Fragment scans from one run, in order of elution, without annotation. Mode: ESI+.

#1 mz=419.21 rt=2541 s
[
351.23: 100
352.23: 55
291.19: 48
416.71: 43
417.28: 43
321.82: 42
416.78: 39
237.16: 38
419.18: 37
419.21: 35
416.27: 34
417.26: 34
179.58: 31
419.27: 31
419.32: 30
354.27: 29
399.25: 28
347.22: 28
]

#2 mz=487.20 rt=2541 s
[
351.23: 100
485.36: 62
483.32: 57
487.22: 57
129.99: 56
487.35: 52
484.29: 47
391.48: 44
419.27: 43
418.12: 40
441.18: 40
419.19: 39
485.40: 39
172.13: 38
278.95: 38
420.21: 38
336.87: 37
416.98: 36
]

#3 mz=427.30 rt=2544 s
[
427.30: 100
158.97: 32
138.96: 32
215.12: 31
424.28: 27
290.48: 26
301.16: 26
427.35: 23
427.22: 23
384.27: 22
164.14: 21
360.95: 21
210.99: 20
257.43: 20
425.32: 20
239.71: 19
324.29: 19
279.30: 18
]

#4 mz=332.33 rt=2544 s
[
332.33: 100
307.09: 25
119.09: 24
191.33: 22
194.89: 22
242.90: 22
138.61: 21
233.14: 21
230.91: 20
332.21: 19
173.33: 18
287.19: 17
240.26: 16
287.23: 16
265.96: 15
250.91: 14
183.39: 14
315.54: 14
]

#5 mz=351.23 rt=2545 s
[
351.23: 100
349.18: 16
254.22: 11
349.13: 9
349.27: 8
213.19: 7
336.33: 7
49.85: 7
341.89: 7
278.37: 7
111.55: 7
288.44: 7
263.16: 6
333.08: 6
173.08: 6
238.04: 6
84.86: 6
193.17: 6
]

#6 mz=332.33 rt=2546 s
[
332.33: 100
129.99: 26
332.25: 23
252.90: 23
85.78: 20
284.32: 20
288.39: 20
232.90: 17
211.36: 16
223.13: 16
287.14: 16
240.90: 14
252.77: 14
305.83: 14
241.27: 13
240.26: 12
265.96: 10
238.77: 9
]

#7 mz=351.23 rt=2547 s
[
351.23: 100
349.18: 56
331.30: 31
217.19: 24
179.09: 22
128.50: 22
147.12: 22
313.30: 20
125.00: 20
351.12: 20
260.05: 18
349.22: 18
46.61: 18
121.11: 18
263.22: 16
319.29: 16
181.05: 15
250.72: 15
]

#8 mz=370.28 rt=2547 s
[
370.27: 100
307.24: 48
368.28: 35
215.15: 34
116.06: 32
186.15: 31
131.06: 30
231.71: 29
286.26: 28
189.13: 27
96.08: 27
300.16: 27
101.04: 26
169.11: 24
269.54: 24
352.33: 24
49.31: 24
364.26: 23
]

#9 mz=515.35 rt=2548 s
[
515.36: 100
379.28: 63
513.38: 26
180.09: 26
513.34: 22
515.42: 20
445.31: 20
481.77: 20
242.88: 19
514.99: 19
453.34: 18
380.28: 18
477.32: 18
496.41: 17
158.96: 17
515.02: 17
132.99: 17
457.33: 17
]

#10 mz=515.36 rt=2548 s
[
515.36: 100
379.28: 53
379.31: 26
243.93: 18
513.34: 17
158.97: 17
512.33: 16
251.12: 16
437.12: 16
124.81: 16
512.34: 16
60.58: 15
314.04: 15
381.28: 15
395.22: 14
160.96: 14
389.17: 14
420.24: 14
]

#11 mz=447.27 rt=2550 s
[
379.28: 100
445.30: 32
380.28: 31
444.34: 16
381.29: 14
401.26: 13
343.16: 10
91.12: 8
291.19: 7
321.76: 7
196.49: 7
277.45: 7
278.32: 7
381.91: 7
149.89: 7
380.32: 7
378.68: 7
381.26: 6
]

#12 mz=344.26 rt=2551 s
[
344.27: 100
298.26: 64
105.75: 34
328.18: 32
278.20: 30
171.95: 30
187.08: 29
184.08: 28
240.27: 28
259.61: 28
241.28: 27
319.10: 27
126.90: 26
231.06: 26
260.63: 26
168.97: 26
116.05: 25
201.17: 25
]

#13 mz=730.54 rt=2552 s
[
184.07: 100
730.54: 57
185.08: 43
730.46: 22
337.28: 21
727.52: 20
371.16: 19
685.44: 19
666.58: 19
379.28: 18
73.62: 17
179.14: 17
686.45: 17
339.29: 17
105.91: 17
120.97: 17
135.16: 16
442.37: 16
]

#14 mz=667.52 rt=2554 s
[
667.57: 100
598.39: 80
665.43: 62
598.90: 54
667.53: 49
292.20: 42
598.89: 42
640.45: 41
251.56: 39
541.33: 37
583.46: 37
341.33: 34
635.39: 34
664.41: 34
118.12: 32
648.66: 31
636.39: 30
599.36: 30
]

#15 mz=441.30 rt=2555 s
[
441.29: 100
438.79: 50
438.30: 50
439.12: 41
439.70: 34
439.28: 28
381.23: 27
215.23: 26
344.26: 25
439.24: 24
441.42: 23
438.36: 22
164.12: 22
377.25: 22
303.25: 20
172.11: 19
441.19: 19
422.26: 18
]

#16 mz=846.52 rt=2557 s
[
846.52: 100
778.53: 96
226.95: 92
158.96: 76
719.47: 76
779.53: 76
146.98: 75
595.47: 67
184.07: 62
596.48: 56
628.38: 50
843.53: 50
351.23: 49
465.25: 48
780.51: 48
816.60: 48
592.17: 45
846.61: 43
]

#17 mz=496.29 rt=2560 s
[
496.30: 100
226.95: 92
294.93: 55
494.57: 50
158.96: 45
158.98: 41
100.00: 36
398.82: 36
125.00: 34
362.97: 32
439.32: 29
493.21: 29
482.38: 27
430.92: 24
314.07: 24
451.37: 24
479.56: 24
116.53: 22
]

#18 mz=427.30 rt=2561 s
[
427.30: 100
425.29: 46
226.95: 34
406.00: 24
311.30: 20
90.98: 20
253.80: 19
347.83: 19
121.39: 18
325.28: 17
349.83: 17
385.18: 16
404.16: 16
158.96: 15
357.15: 15
302.07: 14
424.27: 14
207.14: 13
]

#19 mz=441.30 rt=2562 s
[
441.30: 100
438.79: 29
429.29: 23
153.78: 22
439.17: 22
438.30: 20
438.85: 19
439.33: 19
373.20: 17
172.11: 17
327.17: 17
330.18: 17
373.23: 16
413.33: 16
441.36: 15
407.31: 14
175.12: 13
327.20: 12
]

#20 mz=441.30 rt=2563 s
[
441.30: 100
438.78: 55
441.18: 47
438.28: 43
148.99: 32
397.34: 30
154.12: 29
439.13: 28
267.06: 27
258.01: 26
320.10: 26
421.20: 26
372.16: 26
438.42: 23
311.29: 22
439.34: 22
302.24: 22
416.28: 22
]

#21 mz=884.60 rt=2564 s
[
884.61: 100
184.07: 40
881.58: 35
753.51: 34
146.98: 28
179.11: 28
125.00: 27
882.58: 27
389.32: 25
184.10: 24
744.57: 24
746.53: 23
882.70: 22
617.51: 20
880.19: 20
880.56: 20
135.01: 20
848.53: 20
]

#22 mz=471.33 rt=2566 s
[
471.33: 100
469.32: 29
270.97: 23
265.95: 20
468.81: 18
306.12: 16
469.37: 16
232.09: 16
471.26: 15
123.00: 15
129.98: 14
145.11: 14
415.19: 14
468.29: 14
438.28: 13
128.96: 13
69.76: 12
118.00: 12
]

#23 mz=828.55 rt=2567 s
[
828.55: 100
184.07: 91
146.98: 62
645.48: 41
778.56: 40
825.53: 26
826.59: 26
595.46: 24
165.00: 23
828.60: 23
441.26: 21
643.47: 21
765.54: 21
826.54: 21
623.48: 21
305.86: 19
186.08: 18
376.12: 18
]

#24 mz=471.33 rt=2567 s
[
471.33: 100
122.45: 26
467.80: 26
401.33: 25
469.39: 23
308.79: 23
130.00: 22
324.06: 22
411.47: 21
265.96: 21
375.15: 21
407.27: 21
142.02: 20
425.32: 20
468.80: 20
270.97: 19
469.31: 18
259.12: 17
]

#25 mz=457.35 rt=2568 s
[
457.35: 100
457.32: 31
218.17: 31
454.79: 28
361.17: 25
217.89: 24
455.34: 23
457.26: 19
449.23: 19
415.21: 18
254.28: 18
457.45: 10
388.24: 9
112.53: 4
162.42: 4
214.88: 4
]

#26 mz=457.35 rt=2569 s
[
457.35: 100
423.26: 25
454.91: 24
413.28: 23
371.24: 22
454.27: 22
255.19: 20
455.50: 19
289.83: 19
455.22: 19
226.91: 18
304.26: 18
457.27: 18
278.26: 18
387.82: 18
314.27: 16
221.13: 15
387.14: 14
]

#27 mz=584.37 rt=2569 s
[
584.37: 100
554.36: 47
315.25: 32
581.34: 28
548.35: 26
226.96: 25
146.00: 25
554.86: 23
301.06: 22
212.16: 21
581.46: 21
301.13: 20
346.52: 20
396.29: 20
553.88: 20
529.41: 20
313.21: 19
518.13: 19
]

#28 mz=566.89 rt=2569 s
[
158.97: 100
548.53: 81
226.95: 78
362.92: 72
282.28: 71
264.27: 68
549.54: 50
265.27: 49
294.72: 46
123.12: 43
232.13: 43
266.29: 40
230.94: 39
430.91: 38
533.86: 38
499.40: 35
498.25: 34
565.29: 34
]

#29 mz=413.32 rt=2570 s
[
413.32: 100
413.27: 37
264.29: 34
255.06: 31
411.10: 29
411.31: 29
273.37: 29
120.98: 28
194.43: 26
410.13: 25
194.68: 24
314.21: 24
371.23: 24
411.25: 24
237.15: 24
410.29: 22
355.63: 22
357.22: 22
]

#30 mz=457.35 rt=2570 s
[
457.35: 100
455.32: 36
143.65: 31
153.48: 31
445.23: 31
169.05: 30
388.23: 25
199.11: 24
213.03: 24
439.36: 23
457.40: 23
413.25: 22
455.37: 22
141.12: 22
388.26: 21
455.14: 21
367.13: 20
457.23: 20
]

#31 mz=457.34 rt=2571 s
[
457.35: 100
148.96: 21
393.20: 18
207.19: 17
457.31: 17
391.75: 15
417.01: 15
455.31: 15
457.19: 14
419.25: 13
455.14: 12
116.05: 12
170.07: 11
457.08: 11
457.22: 10
240.12: 9
455.34: 9
453.08: 9
]

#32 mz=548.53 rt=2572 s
[
546.40: 100
511.80: 86
546.36: 86
414.23: 78
234.19: 75
421.71: 75
481.26: 73
104.11: 70
158.96: 70
184.08: 70
265.28: 70
263.12: 63
389.26: 62
60.54: 60
343.14: 60
545.40: 60
548.54: 60
369.33: 59
]

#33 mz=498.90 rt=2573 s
[
226.95: 100
294.94: 39
497.37: 32
99.05: 27
185.14: 24
227.95: 24
163.04: 23
162.99: 22
496.31: 21
475.40: 21
139.64: 20
362.92: 20
471.34: 20
499.23: 20
267.75: 20
498.83: 20
268.31: 19
496.82: 19
]

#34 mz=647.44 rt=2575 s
[
647.43: 100
576.38: 37
376.96: 30
630.61: 29
628.61: 26
503.41: 25
229.14: 24
573.97: 22
311.93: 22
644.48: 21
645.40: 21
82.92: 20
184.07: 20
241.97: 20
216.92: 19
576.91: 19
629.61: 19
250.26: 18
]

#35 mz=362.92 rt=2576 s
[
226.95: 100
158.96: 36
363.28: 25
52.82: 22
363.07: 21
363.24: 18
360.23: 14
361.27: 14
229.79: 13
58.24: 11
263.26: 11
302.14: 10
267.07: 9
363.20: 8
229.22: 5
361.21: 4
]

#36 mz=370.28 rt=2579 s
[
370.28: 100
368.35: 31
324.27: 21
186.15: 16
138.12: 15
242.19: 14
308.31: 14
309.24: 14
266.29: 13
370.35: 13
367.27: 12
327.94: 12
135.12: 12
142.08: 12
167.13: 12
217.58: 11
81.39: 11
197.27: 11
]

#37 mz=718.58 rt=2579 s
[
184.07: 100
556.53: 67
264.27: 35
282.27: 32
538.52: 31
300.29: 30
557.54: 29
185.08: 27
183.90: 25
718.58: 24
139.33: 24
300.33: 22
647.43: 21
146.98: 20
557.32: 20
520.53: 19
302.31: 19
256.27: 18
]

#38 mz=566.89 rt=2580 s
[
226.95: 100
362.92: 95
265.27: 76
264.27: 74
158.96: 58
548.54: 58
430.91: 48
532.37: 48
137.13: 46
532.87: 46
185.62: 45
196.53: 42
139.42: 41
228.61: 39
173.97: 38
328.10: 37
496.37: 36
564.35: 36
]

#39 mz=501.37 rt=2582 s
[
501.37: 100
501.47: 88
499.36: 72
226.95: 60
227.96: 54
434.77: 45
497.40: 42
436.20: 41
221.11: 39
158.97: 37
278.29: 37
365.20: 36
69.57: 36
498.38: 36
313.28: 33
435.32: 33
448.13: 32
454.14: 32
]

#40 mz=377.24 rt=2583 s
[
377.24: 100
309.05: 22
333.30: 22
242.94: 20
296.35: 20
199.12: 20
360.68: 19
311.01: 16
377.07: 16
334.80: 16
375.21: 15
377.18: 14
280.43: 14
337.18: 14
194.05: 13
374.27: 13
338.78: 13
326.16: 12
]

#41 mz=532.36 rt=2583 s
[
532.36: 100
530.38: 26
467.80: 21
438.41: 17
221.15: 16
496.81: 15
526.30: 14
268.05: 13
359.21: 12
359.23: 12
508.35: 12
529.35: 12
530.22: 12
345.15: 12
431.22: 12
530.30: 12
530.42: 11
250.18: 11
]

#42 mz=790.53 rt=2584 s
[
184.07: 100
790.54: 49
787.68: 34
788.62: 24
779.52: 19
788.66: 19
221.17: 18
408.30: 18
778.53: 18
788.68: 18
655.55: 18
222.18: 17
788.70: 17
146.98: 16
185.09: 16
607.47: 15
731.47: 15
187.15: 15
]

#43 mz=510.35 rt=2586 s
[
377.25: 100
510.33: 68
254.15: 46
179.07: 45
293.22: 36
507.32: 35
378.27: 32
250.18: 29
301.22: 29
343.20: 29
504.23: 29
507.36: 29
142.94: 28
442.34: 28
453.82: 28
123.11: 27
371.17: 27
465.44: 27
]

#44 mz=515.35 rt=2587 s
[
515.36: 100
377.26: 25
378.24: 19
216.14: 16
242.93: 15
472.29: 15
511.85: 15
515.44: 15
389.31: 14
453.29: 14
510.66: 14
515.26: 14
127.50: 14
401.56: 14
512.36: 14
228.00: 13
450.13: 13
487.18: 13
]

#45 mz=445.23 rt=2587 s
[
377.25: 100
443.32: 39
443.29: 37
443.35: 25
445.28: 23
428.32: 22
378.25: 20
380.25: 20
377.34: 17
305.37: 16
350.31: 16
209.22: 15
445.23: 15
293.86: 14
310.46: 14
443.24: 14
445.25: 14
442.30: 13
]

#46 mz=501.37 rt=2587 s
[
501.38: 100
499.35: 33
448.16: 24
307.27: 23
341.29: 21
158.96: 20
497.21: 20
498.38: 20
454.25: 18
72.02: 17
165.08: 17
237.12: 17
266.35: 17
332.20: 17
125.09: 16
226.96: 16
443.41: 16
488.20: 15
]

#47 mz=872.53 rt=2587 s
[
693.48: 100
872.56: 76
621.50: 57
622.49: 52
745.47: 44
818.48: 40
138.96: 40
741.59: 39
740.58: 35
146.98: 34
513.22: 33
806.64: 33
147.57: 33
355.13: 31
804.55: 30
868.54: 30
869.65: 30
144.26: 29
]

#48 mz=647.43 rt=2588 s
[
647.46: 100
647.42: 70
513.23: 64
377.25: 58
264.28: 52
629.60: 51
303.28: 41
333.20: 39
645.70: 38
484.42: 37
135.08: 36
645.54: 35
224.46: 34
287.24: 34
609.60: 34
644.46: 34
266.21: 33
287.15: 33
]

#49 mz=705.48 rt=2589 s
[
377.25: 100
705.48: 93
703.43: 41
184.07: 36
703.59: 36
703.56: 36
703.47: 35
705.53: 34
641.51: 32
705.52: 31
639.50: 31
702.50: 31
364.28: 29
664.44: 29
97.10: 29
378.25: 29
313.28: 28
211.10: 27
]

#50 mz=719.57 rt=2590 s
[
184.07: 100
556.52: 43
719.56: 38
554.38: 24
716.55: 22
557.54: 22
377.24: 20
649.19: 20
114.22: 16
719.50: 15
538.52: 15
107.08: 14
125.00: 14
331.90: 14
264.27: 14
301.29: 14
318.31: 14
442.31: 12
]

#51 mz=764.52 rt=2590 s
[
764.52: 100
184.07: 86
762.52: 54
621.48: 49
760.49: 47
422.29: 46
362.82: 44
145.99: 42
762.60: 41
94.58: 39
553.35: 39
725.35: 38
175.11: 37
337.27: 37
762.45: 37
205.20: 36
116.86: 36
598.45: 36
]

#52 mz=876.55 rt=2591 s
[
876.55: 100
693.50: 54
146.98: 42
694.50: 37
805.57: 29
874.54: 24
159.11: 23
741.55: 22
817.49: 22
367.14: 21
746.49: 21
302.26: 21
622.49: 20
202.18: 19
591.29: 19
872.55: 19
164.99: 18
580.55: 18
]

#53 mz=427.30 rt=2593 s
[
427.30: 100
425.27: 45
427.23: 28
133.05: 27
226.97: 27
103.05: 26
152.57: 24
425.34: 22
56.98: 21
277.24: 18
160.11: 18
190.88: 18
240.09: 17
247.21: 17
359.16: 15
323.40: 14
318.16: 13
413.20: 11
]

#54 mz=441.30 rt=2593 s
[
441.30: 100
377.25: 72
378.25: 22
438.28: 21
376.76: 20
125.13: 19
396.35: 19
399.19: 19
335.03: 18
441.39: 18
438.32: 17
441.36: 17
131.08: 16
439.36: 16
315.16: 15
374.24: 15
439.31: 14
371.16: 13
]

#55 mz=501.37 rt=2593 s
[
501.37: 100
226.95: 89
499.32: 45
437.27: 40
476.41: 39
246.44: 37
147.02: 33
481.32: 33
129.05: 32
395.16: 31
243.52: 30
457.13: 29
435.35: 27
174.06: 26
255.66: 25
155.02: 24
499.39: 24
501.46: 22
]

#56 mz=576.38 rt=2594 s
[
576.39: 100
513.24: 12
574.87: 12
516.30: 10
574.40: 10
184.07: 9
576.27: 8
512.30: 7
540.84: 7
164.92: 7
284.25: 7
220.18: 7
135.00: 6
574.56: 6
515.31: 6
540.34: 6
573.40: 6
574.24: 6
]

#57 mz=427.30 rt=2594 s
[
427.30: 100
226.96: 14
98.03: 13
190.97: 13
404.33: 13
291.17: 12
129.12: 12
425.29: 12
391.30: 11
406.99: 11
427.24: 10
410.31: 10
427.38: 10
113.06: 9
311.29: 9
423.67: 5
173.53: 5
360.33: 5
]

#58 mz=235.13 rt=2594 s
[
235.13: 100
189.88: 41
155.86: 28
222.10: 25
235.17: 20
211.89: 20
212.89: 17
235.47: 13
91.26: 12
234.89: 10
105.30: 9
59.11: 3
]

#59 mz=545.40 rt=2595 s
[
545.40: 100
413.31: 41
167.09: 35
545.79: 34
543.20: 33
131.09: 31
265.27: 30
451.38: 29
541.87: 29
141.09: 29
487.35: 29
545.37: 28
415.30: 26
417.22: 26
149.04: 26
213.00: 26
333.22: 26
142.09: 25
]

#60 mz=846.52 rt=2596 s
[
846.51: 100
184.07: 58
595.48: 58
184.11: 56
843.55: 55
843.64: 51
778.54: 49
146.00: 45
147.01: 42
151.14: 42
844.54: 42
182.19: 41
393.35: 38
663.55: 38
774.44: 38
782.51: 38
183.12: 37
593.44: 37
]

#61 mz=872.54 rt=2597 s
[
745.48: 100
693.48: 84
872.53: 81
805.55: 74
817.47: 61
146.98: 49
694.48: 44
801.55: 41
621.49: 40
870.60: 40
870.55: 37
806.61: 36
181.03: 35
226.96: 35
804.54: 35
872.70: 34
117.07: 32
360.77: 32
]

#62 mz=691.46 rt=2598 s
[
691.46: 100
691.51: 71
184.07: 63
548.47: 51
689.53: 47
691.57: 46
532.35: 42
689.57: 40
510.85: 38
689.46: 37
689.51: 37
219.21: 36
688.48: 36
666.37: 35
185.07: 33
264.27: 33
226.95: 32
605.42: 32
]

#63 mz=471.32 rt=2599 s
[
471.32: 100
469.30: 24
438.67: 17
266.17: 16
153.00: 15
265.97: 15
385.36: 14
468.35: 14
241.11: 14
116.07: 13
235.35: 13
451.29: 13
135.00: 12
137.04: 12
393.87: 12
391.35: 12
397.46: 11
471.08: 11
]

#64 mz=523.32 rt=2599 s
[
523.33: 100
403.30: 69
519.83: 41
388.21: 32
520.36: 31
184.07: 31
511.38: 31
521.34: 31
492.80: 27
523.24: 27
389.24: 26
459.24: 26
142.94: 26
254.14: 26
472.38: 26
306.10: 25
455.13: 25
249.16: 24
]

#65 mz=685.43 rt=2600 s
[
685.43: 100
547.46: 63
523.80: 24
682.35: 24
250.17: 23
365.92: 23
122.10: 22
380.25: 22
513.23: 22
153.13: 21
510.33: 21
311.26: 20
404.70: 20
437.10: 20
543.39: 20
573.38: 20
517.83: 19
683.46: 19
]

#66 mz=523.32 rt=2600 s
[
523.32: 100
488.34: 53
135.00: 30
523.61: 28
385.28: 22
388.22: 22
389.11: 22
520.32: 22
382.32: 22
232.63: 21
316.97: 21
415.04: 21
432.31: 21
457.11: 21
521.41: 20
521.34: 20
463.31: 19
505.27: 19
]

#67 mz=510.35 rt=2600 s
[
510.35: 100
381.19: 42
510.39: 41
508.40: 33
368.12: 32
445.25: 31
393.86: 30
377.24: 29
508.32: 28
172.13: 27
238.95: 27
492.37: 27
409.25: 26
301.20: 24
494.25: 24
395.27: 24
442.34: 24
449.32: 24
]

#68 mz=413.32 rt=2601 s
[
413.32: 100
413.27: 76
181.63: 56
110.95: 43
150.09: 43
397.18: 40
312.54: 39
411.41: 39
411.30: 39
116.05: 38
398.56: 38
368.23: 36
301.14: 35
410.28: 26
317.24: 23
410.23: 23
377.29: 22
303.13: 16
]

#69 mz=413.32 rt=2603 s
[
413.33: 100
413.27: 41
366.23: 20
122.05: 19
343.15: 19
389.86: 19
331.25: 19
411.18: 19
231.16: 18
346.53: 18
411.31: 18
411.26: 16
139.07: 15
313.00: 15
121.25: 14
355.42: 14
371.16: 11
410.27: 11
]

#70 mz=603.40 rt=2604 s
[
603.40: 100
601.37: 48
401.93: 43
599.88: 40
603.30: 38
600.44: 36
532.37: 35
309.07: 35
510.85: 35
184.08: 34
532.35: 34
532.88: 33
195.00: 32
537.56: 32
532.85: 31
541.34: 30
600.30: 30
601.50: 30
]

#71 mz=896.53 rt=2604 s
[
828.54: 100
896.52: 82
643.48: 79
644.49: 64
894.55: 60
769.49: 50
896.62: 47
146.98: 42
255.24: 34
767.78: 34
147.00: 33
832.65: 33
622.49: 32
783.58: 32
535.23: 31
893.10: 31
829.54: 31
226.96: 30
]

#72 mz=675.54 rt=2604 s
[
184.07: 100
675.55: 86
125.00: 41
261.16: 23
673.62: 23
273.17: 20
526.24: 19
642.94: 18
270.97: 18
607.38: 18
470.94: 17
643.47: 17
184.01: 17
539.29: 17
606.88: 17
364.29: 16
428.28: 16
469.94: 16
]

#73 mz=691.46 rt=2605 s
[
184.07: 100
691.46: 68
547.48: 66
600.40: 51
691.53: 49
117.09: 43
281.01: 43
689.56: 42
421.22: 41
135.01: 39
439.21: 39
658.38: 38
278.71: 37
649.11: 36
185.08: 35
440.16: 35
149.14: 34
667.39: 34
]

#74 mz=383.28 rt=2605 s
[
383.28: 100
383.31: 47
109.81: 30
381.34: 23
230.92: 22
341.13: 21
340.26: 16
381.23: 15
317.21: 14
363.83: 14
381.27: 14
226.41: 10
123.96: 3
]

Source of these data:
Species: Mus musculus
Mass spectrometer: maXis
This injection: material: intestine
Dataset: Autism MIA mouse model 20140808
Accession: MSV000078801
